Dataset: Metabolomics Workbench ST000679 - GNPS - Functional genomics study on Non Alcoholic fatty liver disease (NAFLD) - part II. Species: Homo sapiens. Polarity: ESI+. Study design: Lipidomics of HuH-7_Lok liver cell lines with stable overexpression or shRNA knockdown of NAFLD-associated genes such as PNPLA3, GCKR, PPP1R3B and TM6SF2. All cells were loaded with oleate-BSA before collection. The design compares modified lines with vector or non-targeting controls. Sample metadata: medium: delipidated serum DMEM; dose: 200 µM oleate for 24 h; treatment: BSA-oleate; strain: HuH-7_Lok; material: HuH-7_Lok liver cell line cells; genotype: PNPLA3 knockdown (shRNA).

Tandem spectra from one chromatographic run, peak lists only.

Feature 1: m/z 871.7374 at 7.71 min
184.073: 14
813.682: 100

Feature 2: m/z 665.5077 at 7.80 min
59.063: 4
339.283: 1
340.291: 2
341.293: 1
341.308: 1
364.293: 1
365.304: 1
366.299: 2
384.150: 1
439.206: 1
440.203: 2
441.213: 2
495.263: 1
496.267: 7
497.274: 8
551.328: 1
552.311: 1
552.336: 3
553.335: 11
608.388: 2
608.414: 1
609.399: 15
630.520: 1
630.546: 2
647.601: 2
647.630: 1
648.554: 3
663.384: 2
665.507: 100

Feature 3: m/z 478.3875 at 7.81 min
88.112: 100
460.264: 8
478.390: 46

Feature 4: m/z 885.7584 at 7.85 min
184.071: 14
317.110: 2
607.476: 5
825.687: 3
827.696: 100
868.667: 5
868.711: 3
885.749: 14

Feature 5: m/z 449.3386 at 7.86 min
59.064: 61
449.342: 100

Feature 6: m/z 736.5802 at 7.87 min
121.099: 1
131.093: 1
133.097: 1
163.149: 1
175.144: 1
184.073: 5
185.074: 1
185.130: 1
195.117: 1
203.178: 1
213.167: 1
223.154: 1
293.227: 2
299.277: 2
311.229: 3
313.283: 1
341.302: 1
385.277: 5
391.322: 18
393.339: 1
431.277: 2
553.385: 1
601.523: 1
611.465: 1
663.445: 1
701.521: 1
701.559: 9
701.594: 1
719.565: 12
734.227: 1
736.579: 100

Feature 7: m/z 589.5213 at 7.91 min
265.249: 1
313.273: 5
314.276: 13
315.279: 15
316.284: 7
339.289: 2
552.509: 2
553.515: 2
554.513: 36
572.519: 2
589.520: 100

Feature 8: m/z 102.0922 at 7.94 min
58.069: 4
60.047: 100
60.084: 20
61.068: 3
74.098: 3
84.081: 4
102.092: 79

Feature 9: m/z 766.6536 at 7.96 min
236.237: 8
264.267: 4
339.289: 4
467.373: 1
586.586: 5
588.598: 2
604.608: 3
625.517: 47
749.509: 1
766.654: 100

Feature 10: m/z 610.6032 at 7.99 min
237.224: 4
265.251: 3
311.259: 41
313.274: 16
337.275: 7
339.288: 66
341.306: 13
575.503: 100
577.520: 6
592.598: 2
593.514: 9
593.543: 3

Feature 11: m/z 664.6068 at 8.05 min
133.101: 2
189.162: 2
203.178: 7
204.183: 6
205.190: 3
269.227: 8
270.230: 11
271.236: 6
272.245: 2
287.237: 11
288.241: 18
289.247: 12
290.256: 4
339.291: 17
340.293: 27
341.304: 68
342.310: 100
343.312: 61
361.275: 9
362.278: 20
363.282: 17
364.294: 4
365.297: 5
440.206: 3
495.264: 5
496.269: 12
551.329: 3
552.330: 13
607.398: 2
608.395: 18
628.540: 3
629.543: 74
646.550: 2
646.622: 3
647.554: 78

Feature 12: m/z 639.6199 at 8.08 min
121.102: 2
135.118: 3
247.243: 2
248.246: 3
265.253: 7
266.257: 5
313.275: 8
314.278: 7
339.289: 72
340.293: 72
365.306: 4
366.310: 6
368.326: 3
602.614: 3
603.535: 10
604.537: 100
605.568: 2
605.956: 2
606.154: 6
606.521: 3
622.548: 19

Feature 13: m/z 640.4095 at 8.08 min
266.257: 2
314.277: 3
339.290: 35
340.293: 52
341.296: 39
603.535: 5
604.537: 14
605.540: 100
623.551: 12

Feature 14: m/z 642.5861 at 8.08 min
339.288: 3
340.292: 8
341.296: 13
342.298: 11
343.302: 4
605.545: 5
606.543: 5
607.548: 49
625.561: 4
642.580: 100

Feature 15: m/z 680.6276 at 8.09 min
59.063: 4
439.203: 5
495.266: 22
551.328: 26
603.533: 3
607.390: 34
663.455: 100

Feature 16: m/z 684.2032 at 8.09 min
73.047: 1
147.067: 1
207.033: 2
221.084: 5
266.996: 2
281.051: 3
295.107: 1
324.984: 1
339.291: 1
341.018: 17
355.070: 9
400.985: 2
429.086: 26
445.114: 1
475.018: 1
489.054: 1
648.610: 1
651.136: 1
684.200: 100

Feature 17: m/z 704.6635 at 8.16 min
59.063: 7
184.072: 8
185.079: 1
332.251: 1
381.299: 1
404.346: 1
405.320: 1
563.570: 1
628.582: 1
628.598: 1
628.620: 1
687.581: 4
704.667: 100

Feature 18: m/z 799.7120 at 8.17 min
250.254: 7
251.255: 4
264.268: 7
265.272: 5
601.611: 11
618.616: 6
619.625: 38
637.634: 5
781.676: 100

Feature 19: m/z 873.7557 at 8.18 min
184.073: 39
185.076: 11
186.078: 5
815.700: 100

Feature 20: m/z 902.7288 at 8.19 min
184.072: 9
603.532: 34
761.654: 2
815.698: 7
844.680: 100
902.731: 45

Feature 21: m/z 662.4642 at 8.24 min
133.099: 2
203.178: 7
205.194: 2
267.271: 2
269.228: 9
271.241: 4
287.236: 15
289.251: 8
313.275: 4
339.289: 61
341.305: 100
361.273: 20
363.290: 11
627.533: 45
644.630: 5
645.543: 56

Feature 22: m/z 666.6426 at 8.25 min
313.273: 4
314.278: 6
315.280: 3
339.289: 7
340.293: 13
341.297: 9
342.308: 3
364.291: 2
365.302: 5
366.309: 7
367.307: 8
381.299: 2
392.323: 4
393.328: 3
395.316: 2
629.548: 2
630.554: 4
631.557: 100
648.629: 8
649.566: 18

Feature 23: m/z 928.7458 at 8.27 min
184.072: 7
870.695: 100
928.738: 31

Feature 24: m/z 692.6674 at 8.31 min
299.274: 4
300.275: 6
301.279: 3
317.284: 6
318.287: 10
319.291: 5
339.289: 38
340.293: 58
341.296: 33
365.302: 3
366.307: 4
367.315: 3
391.319: 20
392.324: 40
393.329: 34
413.270: 3
414.271: 4
577.518: 4
583.535: 2
655.568: 3
656.570: 3
657.573: 100
674.579: 3
675.585: 97

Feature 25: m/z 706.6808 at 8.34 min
59.063: 39
60.064: 2
60.082: 3
184.072: 14
206.207: 2
341.307: 3
381.300: 8
382.303: 9
382.322: 4
383.299: 8
406.303: 2
407.313: 3
408.300: 2
643.618: 2
648.634: 2
689.546: 4
706.679: 100

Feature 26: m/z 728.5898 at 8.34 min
119.089: 1
184.074: 2
227.174: 1
293.238: 2
311.228: 1
313.270: 2
325.274: 1
327.287: 1
339.281: 1
353.314: 1
369.349: 1
383.316: 15
403.316: 1
411.329: 1
415.322: 1
427.273: 1
455.313: 4
455.341: 1
587.514: 2
598.551: 1
623.483: 1
623.508: 3
630.562: 1
646.524: 1
646.558: 1
663.409: 2
668.612: 1
669.453: 1
677.421: 1
693.477: 3
693.586: 5
711.489: 2
711.541: 1
711.584: 13
711.639: 1
728.589: 100

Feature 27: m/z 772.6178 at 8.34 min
184.072: 5
313.273: 1
325.266: 1
336.358: 1
339.288: 16
349.341: 1
349.349: 1
353.312: 1
367.323: 1
373.248: 3
374.238: 2
406.307: 1
420.325: 1
434.339: 9
462.302: 1
508.365: 1
629.571: 1
631.567: 22
631.628: 2
631.661: 1
671.575: 1
707.472: 1
711.535: 1
712.446: 1
712.502: 1
712.525: 4
754.614: 2
755.606: 1
772.612: 100

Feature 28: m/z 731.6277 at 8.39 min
59.063: 70
173.133: 5
184.074: 100
185.078: 12
329.228: 5
330.236: 14
331.224: 9
381.297: 6
382.302: 11
409.335: 6
433.356: 6
479.357: 8
590.532: 19
590.582: 7
590.597: 13
590.639: 9
630.627: 59
654.552: 17
671.494: 5
671.562: 12
671.600: 17
696.621: 5
714.582: 39

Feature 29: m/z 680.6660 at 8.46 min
265.252: 5
381.299: 100
409.332: 8
495.264: 4
551.328: 4
575.502: 8
603.534: 41
607.391: 6
645.568: 4
663.453: 16
663.559: 5

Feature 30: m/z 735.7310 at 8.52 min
59.063: 2
88.113: 23
184.074: 13
185.077: 2
262.256: 1
264.267: 3
282.278: 1
364.209: 1
610.240: 1
612.608: 3
630.610: 17
630.662: 2
648.625: 8
675.507: 1
675.550: 1
700.605: 4
700.714: 1
702.520: 1
733.420: 1
735.730: 100

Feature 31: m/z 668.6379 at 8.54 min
339.290: 6
340.294: 10
341.298: 7
367.319: 6
368.325: 10
369.327: 9
631.562: 3
632.569: 4
633.572: 100
651.583: 7

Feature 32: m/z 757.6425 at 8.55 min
59.062: 20
147.064: 19
184.072: 16
207.033: 17
221.084: 27
266.997: 9
281.048: 100
285.244: 7
295.116: 7
341.022: 65
355.068: 45
381.302: 17
382.316: 10
415.023: 13
415.041: 28
429.086: 60
494.429: 11
496.454: 6
503.110: 77
523.463: 13
523.488: 6
524.480: 55
549.033: 7
552.507: 7
616.522: 14
616.550: 16
616.653: 11
656.643: 22
672.542: 33
672.573: 16
674.574: 14
675.570: 17
697.505: 7
697.546: 15
698.470: 17
740.631: 10

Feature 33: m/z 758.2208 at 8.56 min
147.066: 2
184.073: 2
207.032: 2
221.084: 4
267.001: 1
281.051: 18
295.101: 1
326.967: 2
341.017: 8
355.071: 6
415.035: 6
429.089: 10
503.107: 15
741.185: 1
758.223: 100

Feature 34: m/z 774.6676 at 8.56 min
184.073: 26
321.208: 1
322.206: 1
375.259: 2
376.263: 2
432.290: 1
633.516: 1
633.582: 7
657.633: 2
659.597: 1
673.629: 1
714.477: 2
714.541: 2
715.463: 1
756.647: 1
772.121: 1
772.202: 2
774.670: 100

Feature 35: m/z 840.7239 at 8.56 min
184.071: 6
425.388: 4
425.404: 4
586.464: 3
655.562: 14
660.659: 35
660.690: 5
678.679: 55
699.629: 100
775.545: 3
780.603: 4
781.618: 13
782.571: 4
793.563: 3
822.680: 3
822.716: 7
837.971: 3

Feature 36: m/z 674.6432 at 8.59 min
262.252: 16
264.269: 2
280.263: 2
290.284: 16
308.296: 3
638.619: 11
656.634: 100
674.638: 72

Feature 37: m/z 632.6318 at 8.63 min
263.257: 1
265.269: 1
266.284: 19
284.293: 3
349.342: 1
366.371: 2
614.624: 27
632.629: 100

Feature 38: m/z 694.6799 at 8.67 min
59.063: 12
318.287: 2
340.291: 2
341.304: 5
342.309: 7
343.311: 4
366.306: 2
367.314: 3
368.324: 3
369.327: 3
381.297: 3
391.323: 3
392.326: 6
393.328: 4
395.316: 34
409.330: 3
423.348: 6
575.500: 5
579.533: 21
589.515: 3
603.535: 13
617.550: 2
618.616: 5
658.585: 3
659.588: 80
676.658: 7
677.596: 17
694.673: 100

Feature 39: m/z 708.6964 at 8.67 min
59.063: 8
184.076: 1
263.253: 1
369.352: 1
382.315: 1
386.341: 1
387.367: 1
407.327: 1
409.331: 2
410.352: 1
411.331: 2
423.356: 1
430.234: 1
439.362: 1
495.277: 1
551.327: 2
593.518: 1
603.531: 1
607.378: 1
607.400: 2
621.619: 1
631.541: 1
631.610: 2
632.634: 1
645.630: 3
645.656: 1
650.644: 2
663.457: 7
663.661: 1
673.585: 1
690.692: 1
691.497: 2
691.545: 1
691.599: 1
706.436: 1
708.696: 100

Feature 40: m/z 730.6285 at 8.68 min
184.073: 9
233.226: 1
264.273: 1
325.277: 3
339.285: 5
353.310: 3
355.324: 1
357.322: 1
365.304: 2
367.322: 6
383.330: 2
385.346: 3
393.319: 2
393.345: 1
405.349: 1
417.335: 2
431.348: 2
431.373: 2
445.376: 3
447.361: 3
448.359: 4
589.518: 5
644.611: 2
644.634: 3
662.628: 1
662.658: 2
665.430: 2
670.467: 1
672.576: 2
672.634: 2
695.461: 1
695.500: 1
695.599: 39
712.644: 2
713.607: 36
730.627: 100
